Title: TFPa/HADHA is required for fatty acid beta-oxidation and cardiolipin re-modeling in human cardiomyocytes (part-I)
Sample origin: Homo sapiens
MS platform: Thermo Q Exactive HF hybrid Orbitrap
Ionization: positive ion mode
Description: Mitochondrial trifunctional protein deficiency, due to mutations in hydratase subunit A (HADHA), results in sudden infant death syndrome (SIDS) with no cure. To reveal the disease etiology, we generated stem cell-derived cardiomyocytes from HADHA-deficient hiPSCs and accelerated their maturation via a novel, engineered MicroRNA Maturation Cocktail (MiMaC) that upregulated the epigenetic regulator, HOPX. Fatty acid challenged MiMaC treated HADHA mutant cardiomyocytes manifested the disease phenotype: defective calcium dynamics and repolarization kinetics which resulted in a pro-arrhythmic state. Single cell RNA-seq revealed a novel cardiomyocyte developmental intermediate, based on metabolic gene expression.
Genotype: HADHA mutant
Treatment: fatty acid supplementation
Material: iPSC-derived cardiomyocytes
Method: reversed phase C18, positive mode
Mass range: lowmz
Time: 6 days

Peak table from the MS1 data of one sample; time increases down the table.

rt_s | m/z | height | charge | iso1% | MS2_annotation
325 | 867.5441 | 2.6e5 | - | - |
325 | 812.5435 | 2.8e5 | 1 | 48 |
326 | 149.0233 | 1.8e7 | - | - | C8H5O3+
326 | 811.6041 | 6.8e5 | 1 | 25 |
326 | 790.5600 | 5.7e5 | 1 | 48 |
326 | 279.1523 | 4.4e5 | 1 | 13 |
327 | 810.6004 | 1.4e6 | - | - | C46H84NO8P [M+H]+
328 | 808.5828 | 7.7e5 | 1 | 46 |
329 | 149.0233 | 2.3e7 | - | - | C8H5O3+
329 | 786.6007 | 7.6e6 | 1 | 46 | C44H85NO8P+
329 | 132.1382 | 5.6e5 | - | - |
329 | 866.5411 | 2.9e5 | - | - |
331 | 149.0234 | 1.9e7 | - | - | C8H5O3+
331 | 198.1767 | 2.9e5 | - | - |
331 | 490.4255 | 2.6e5 | 1 | 45 |
332 | 163.1328 | 3.3e6 | - | - |
332 | 214.0706 | 2.7e5 | - | - |
333 | 214.0992 | 8.3e5 | - | - |
334 | 718.5382 | 3.3e5 | 1 | 44 |
335 | 610.1842 | 1.7e6 | 1 | 55 |
336 | 812.5156 | 3.1e5 | 1 | 48 |
336 | 718.5743 | 2.4e5 | 1 | 46 |
337 | 768.5539 | 1.2e6 | 1 | 49 |
337 | 790.5325 | 4.4e5 | 1 | 38 |
338 | 744.5536 | 4.0e5 | 1 | 56 |
339 | 135.0838 | 4.4e5 | 1 | 10 |
340 | 744.5898 | 4.3e5 | 1 | 45 |
341 | 720.5905 | 3.7e5 | - | - |
343 | 532.4395 | 1.6e6 | 1 | 33 |
343 | 538.3984 | 6.2e5 | 1 | 18 |
343 | 812.6165 | 4.6e5 | 1 | 53 |
343 | 602.5180 | 2.5e5 | 1 | 60 |
343 | 515.4128 | 4.3e5 | - | - |
343 | 125.1074 | 3.4e5 | - | - |
344 | 537.3949 | 2.1e6 | - | - |
344 | 560.4712 | 5.7e5 | 1 | 33 |
344 | 537.5356 | 5.2e5 | - | - |
345 | 746.6061 | 7.0e5 | - | - |
346 | 163.1328 | 3.1e6 | - | - |
346 | 152.0473 | 2.9e5 | - | - |
346 | 747.6097 | 2.9e5 | - | - |
346 | 149.0234 | 2.0e7 | - | - | C8H5O3+
348 | 131.1624 | 2.1e6 | - | - |
349 | 164.9205 | 2.9e5 | - | - |
350 | 750.5583 | 5.6e6 | 1 | 52 |
350 | 764.5739 | 2.3e6 | 1 | 51 |
350 | 701.4096 | 3.0e5 | 1 | 40 |
350 | 663.4537 | 5.3e6 | 1 | 47 |
350 | 708.5127 | 2.3e6 | 1 | 54 |
350 | 680.4805 | 2.2e6 | 1 | 51 |
350 | 685.4357 | 2.2e6 | 1 | 46 |
350 | 707.4912 | 5.0e5 | - | - |
351 | 131.1624 | 2.2e6 | - | - |
351 | 736.5429 | 3.2e5 | 1 | 64 |
352 | 130.1614 | 4.6e5 | - | - |
352 | 135.0838 | 5.7e5 | - | - |
353 | 550.6285 | 1.5e6 | 1 | 45 |
353 | 702.5433 | 4.5e5 | 1 | 51 |
353 | 752.5616 | 1.0e6 | 1 | 53 |
354 | 812.6165 | 4.2e5 | 1 | 44 |
354 | 774.5407 | 4.0e5 | 1 | 52 |
354 | 796.5223 | 2.8e5 | - | - |
355 | 214.0694 | 2.9e5 | - | - |
355 | 125.1074 | 3.2e5 | - | - |
356 | 149.0234 | 2.6e7 | - | - | C8H5O3+
356 | 762.6007 | 8.9e5 | 1 | 44 |
356 | 728.5588 | 2.9e5 | 1 | 53 |
358 | 214.0706 | 2.7e5 | - | - |
359 | 125.1074 | 3.3e5 | - | - |
361 | 788.6166 | 2.4e6 | 1 | 54 | C44H87NO8P+
361 | 810.5977 | 3.1e5 | 1 | 44 |
361 | 135.0838 | 4.9e5 | - | - |
362 | 141.0004 | 3.1e6 | 1 | 7 |
365 | 770.5695 | 4.7e5 | 1 | 56 |
368 | 198.1767 | 2.9e5 | 1 | 22 |
368 | 163.1328 | 3.3e6 | - | - |
369 | 684.2034 | 1.3e6 | 1 | 70 |
372 | 149.0234 | 2.3e7 | - | - | C8H5O3+
372 | 754.5747 | 2.6e5 | 1 | 44 |
373 | 131.1626 | 1.9e6 | - | - |
373 | 746.5696 | 4.4e5 | 1 | 50 |
377 | 149.0233 | 2.3e7 | - | - | C8H5O3+
380 | 163.1328 | 3.3e6 | - | - |
380 | 131.1623 | 2.3e6 | - | - |
380 | 135.0838 | 4.8e5 | - | - |
383 | 149.0233 | 2.2e7 | - | - | C8H5O3+
384 | 565.5668 | 9.5e5 | 1 | 48 |
384 | 652.6716 | 2.6e5 | - | - |
384 | 587.5485 | 3.1e5 | 1 | 44 |
385 | 149.0233 | 2.0e7 | - | - | C8H5O3+
385 | 198.1767 | 2.7e5 | - | - |
389 | 135.0838 | 5.0e5 | - | - |
390 | 131.1623 | 2.3e6 | - | - |
393 | 813.6846 | 7.8e5 | 1 | 51 |
393 | 149.0233 | 2.2e7 | - | - | C8H5O3+
395 | 135.0838 | 5.1e5 | - | - |
395 | 750.5579 | 2.7e5 | - | - |
398 | 149.0233 | 2.7e7 | 1 | 9 | C8H5O3+
399 | 163.1328 | 3.4e6 | - | - |
399 | 548.5037 | 5.9e5 | 1 | 37 |
